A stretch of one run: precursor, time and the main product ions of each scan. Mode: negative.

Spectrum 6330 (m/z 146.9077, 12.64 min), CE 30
strong (>30%): 61.9872
medium (5-30%): 57.9745
weak (<5%): 79.9561 80.9639 81.9519 146.9082

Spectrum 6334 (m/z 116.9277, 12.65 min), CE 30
strong (>30%): 116.9277
medium (5-30%): 66.0086 99.9249
weak (<5%): 90.0087 100.9249

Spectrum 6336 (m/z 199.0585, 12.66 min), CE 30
strong (>30%): 61.9872
weak (<5%): 79.9559 165.0798 165.1294

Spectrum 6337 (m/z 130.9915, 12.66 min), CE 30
strong (>30%): 61.9872
medium (5-30%): 115.9198
weak (<5%): 59.0576 65.9972 81.9792 104.0121 130.9919

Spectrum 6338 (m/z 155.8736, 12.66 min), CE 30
strong (>30%): 57.9745 77.0056 80.9641 85.0031 155.8738
medium (5-30%): 66.0086 93.0005 108.9899 113.9255
weak (<5%): 63.0779 65.0882 70.0012 71.0993 79.9564 96.9593 101.8899

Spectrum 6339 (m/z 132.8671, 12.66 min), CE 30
strong (>30%): 68.9946 115.9199 132.8672
medium (5-30%): 90.0087 112.9850
weak (<5%): 53.0807 63.9990 106.0037 124.9456

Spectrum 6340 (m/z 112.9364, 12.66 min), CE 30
strong (>30%): 68.9946
medium (5-30%): 95.9512
weak (<5%): 79.9562 112.9364

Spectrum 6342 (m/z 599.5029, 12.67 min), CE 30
strong (>30%): 61.9871
weak (<5%): 105.8661 110.1425 165.0783 165.0905 165.1357 452.0768 540.0403

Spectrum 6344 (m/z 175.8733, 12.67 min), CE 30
strong (>30%): 95.9157
weak (<5%): 79.9562 80.9640 96.9150 112.9363 175.8743

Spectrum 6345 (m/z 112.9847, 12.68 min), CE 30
strong (>30%): 68.9946
medium (5-30%): 95.9513
weak (<5%): 79.9563 112.9845

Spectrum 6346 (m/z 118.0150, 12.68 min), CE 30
strong (>30%): 66.0086 118.0153
medium (5-30%): 100.9251

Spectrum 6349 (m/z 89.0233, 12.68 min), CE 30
strong (>30%): 89.0234
weak (<5%): 50.6887 77.6266 81.4614

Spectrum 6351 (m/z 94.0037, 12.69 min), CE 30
strong (>30%): 79.9561 94.0035
medium (5-30%): 50.9563 65.9974 66.0085

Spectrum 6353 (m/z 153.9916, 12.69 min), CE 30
strong (>30%): 85.0033 87.9994 127.0254 153.9916
medium (5-30%): 66.0085 96.9590 103.9942
weak (<5%): 53.0557 53.0809 80.9639 85.0388 102.0306 141.9280

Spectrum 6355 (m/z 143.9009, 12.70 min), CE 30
strong (>30%): 79.9562
weak (<5%): 80.9641 80.9947 143.9008

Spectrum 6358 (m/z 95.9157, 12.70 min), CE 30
strong (>30%): 95.9158
weak (<5%): 79.9562

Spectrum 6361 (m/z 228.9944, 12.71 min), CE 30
strong (>30%): 112.9847
medium (5-30%): 52.9636 68.9945 80.9640 82.9602 84.9212 118.9292 126.0080 132.9909 137.1199 146.9054 148.9011 165.0779 182.9875 222.2472

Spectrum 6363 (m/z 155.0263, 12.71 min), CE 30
strong (>30%): 57.9745 155.0266
medium (5-30%): 66.0084 85.0033 96.9590
weak (<5%): 63.0464 64.9956 68.9037 112.9356

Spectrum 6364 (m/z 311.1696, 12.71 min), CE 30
strong (>30%): 311.1703
medium (5-30%): 79.9563 165.0295 165.0795 165.1196 165.1339 166.8913 183.0123 304.1752

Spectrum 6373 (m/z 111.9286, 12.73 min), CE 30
strong (>30%): 68.9946 79.9563
medium (5-30%): 63.9613 95.9513 111.9286

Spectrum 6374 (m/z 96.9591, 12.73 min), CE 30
strong (>30%): 96.9592
weak (<5%): 79.9563

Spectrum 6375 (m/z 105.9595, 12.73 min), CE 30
strong (>30%): 105.9596
medium (5-30%): 65.0133
weak (<5%): 62.0187

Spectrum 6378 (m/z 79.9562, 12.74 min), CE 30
strong (>30%): 79.9562

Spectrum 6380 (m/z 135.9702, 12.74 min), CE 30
strong (>30%): 109.9411
medium (5-30%): 135.9704
weak (<5%): 65.0133 66.0085 80.9641 87.9994 93.0196

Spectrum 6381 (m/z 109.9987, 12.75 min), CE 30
strong (>30%): 109.9987
medium (5-30%): 99.9248
weak (<5%): 65.9972 66.0086 86.0068

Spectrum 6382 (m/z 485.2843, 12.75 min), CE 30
strong (>30%): 485.2847
medium (5-30%): 79.9562 143.9018 165.0750 170.0766 315.3402
weak (<5%): 122.0254

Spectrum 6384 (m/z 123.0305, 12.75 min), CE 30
strong (>30%): 96.0193
medium (5-30%): 64.0055 65.9972 79.9563
weak (<5%): 73.8860

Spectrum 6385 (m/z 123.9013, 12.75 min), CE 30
strong (>30%): 96.0193 123.9014
medium (5-30%): 65.9972 79.9561 94.9799 96.9592 106.9800
weak (<5%): 70.0203 78.8883 97.0228

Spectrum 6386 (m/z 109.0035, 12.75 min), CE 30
strong (>30%): 52.9985 63.9986 64.0048 65.0135 66.0085 81.9923 88.1208 99.9248 109.0036

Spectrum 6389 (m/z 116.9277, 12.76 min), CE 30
strong (>30%): 116.9277
medium (5-30%): 66.0086 99.9249
weak (<5%): 90.0087 100.9251

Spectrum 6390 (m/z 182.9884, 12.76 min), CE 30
strong (>30%): 68.9946 112.9847

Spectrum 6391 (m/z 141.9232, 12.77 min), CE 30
strong (>30%): 99.9249
medium (5-30%): 100.9249 109.9332 141.9234

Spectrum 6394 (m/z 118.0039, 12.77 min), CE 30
strong (>30%): 66.0086
medium (5-30%): 100.9252 118.0041

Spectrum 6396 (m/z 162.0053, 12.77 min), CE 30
strong (>30%): 66.0086 115.9199 118.0151
medium (5-30%): 61.9872 116.9200 118.9918 125.8992
weak (<5%): 79.9561 99.9250 127.8970

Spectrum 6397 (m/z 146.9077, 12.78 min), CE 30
strong (>30%): 61.9872
medium (5-30%): 57.9744
weak (<5%): 79.9564 80.9643 81.9521 82.9597 104.0245 146.9077

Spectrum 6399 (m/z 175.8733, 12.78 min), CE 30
strong (>30%): 95.9158
weak (<5%): 79.9563 80.9640 96.9150 112.9365

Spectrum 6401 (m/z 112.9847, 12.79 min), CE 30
strong (>30%): 68.9946
medium (5-30%): 95.9513
weak (<5%): 79.9563 112.9849

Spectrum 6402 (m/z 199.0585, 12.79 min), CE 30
strong (>30%): 61.9872
weak (<5%): 57.9745 79.0162 92.1038 118.0043 165.0694 165.0812 195.1181

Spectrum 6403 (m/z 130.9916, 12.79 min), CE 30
strong (>30%): 61.9872
weak (<5%): 65.9972 115.9198 130.9912

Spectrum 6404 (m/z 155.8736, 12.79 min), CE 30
strong (>30%): 57.9745 80.9641 85.0032 155.8739
medium (5-30%): 66.0085 77.0058 79.9563 93.0005 96.9592 108.9900 113.9250
weak (<5%): 99.0393 112.9369

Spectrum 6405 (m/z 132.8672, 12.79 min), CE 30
strong (>30%): 68.9946 115.9199 132.8673
medium (5-30%): 90.0090 112.9849
weak (<5%): 57.9863 68.9212 77.0135 102.1016 106.0039 115.0031 125.0065

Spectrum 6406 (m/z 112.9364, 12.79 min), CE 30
strong (>30%): 68.9946
medium (5-30%): 95.9513
weak (<5%): 79.9562 112.9363

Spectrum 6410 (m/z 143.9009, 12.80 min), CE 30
strong (>30%): 79.9562
weak (<5%): 80.9641 80.9945 143.9007

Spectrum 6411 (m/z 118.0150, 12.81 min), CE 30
strong (>30%): 66.0086 118.0151
medium (5-30%): 100.9251

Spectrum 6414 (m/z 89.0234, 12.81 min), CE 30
strong (>30%): 89.0234
weak (<5%): 53.2247 65.3617 70.8048 71.0124 75.1231

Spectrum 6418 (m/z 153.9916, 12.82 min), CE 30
strong (>30%): 85.0032 87.9994 127.0254 153.9916
medium (5-30%): 66.0087 96.9589
weak (<5%): 103.9938

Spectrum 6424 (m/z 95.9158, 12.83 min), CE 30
strong (>30%): 95.9158
weak (<5%): 63.9435 79.9562

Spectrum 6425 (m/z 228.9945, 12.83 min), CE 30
strong (>30%): 112.9850 165.0764
medium (5-30%): 68.9945 70.9055 80.9642 82.9597 95.9854 146.9050 218.0727

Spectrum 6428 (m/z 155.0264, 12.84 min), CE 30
strong (>30%): 57.9745 155.0264
medium (5-30%): 66.0086 85.0033 96.9590
weak (<5%): 57.0130 80.9637 91.1048 112.9371

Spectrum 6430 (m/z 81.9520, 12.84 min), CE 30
strong (>30%): 81.9520
weak (<5%): 65.9273

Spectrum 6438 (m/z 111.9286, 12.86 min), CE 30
strong (>30%): 68.9946 79.9562
medium (5-30%): 63.9612 95.9513 111.9287

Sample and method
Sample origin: Homo sapiens
MS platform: Thermo Q Exactive Orbitrap
This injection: strain: T24 bladder cancer cell line; material: cultured cells; method: negative mode, reversed phase; time: 24 h; sample source: T24 cells; chromatography: Reversed phase; Acquity UPLC HSS T3 (150 x 2.1mm,1.8um)
Dataset: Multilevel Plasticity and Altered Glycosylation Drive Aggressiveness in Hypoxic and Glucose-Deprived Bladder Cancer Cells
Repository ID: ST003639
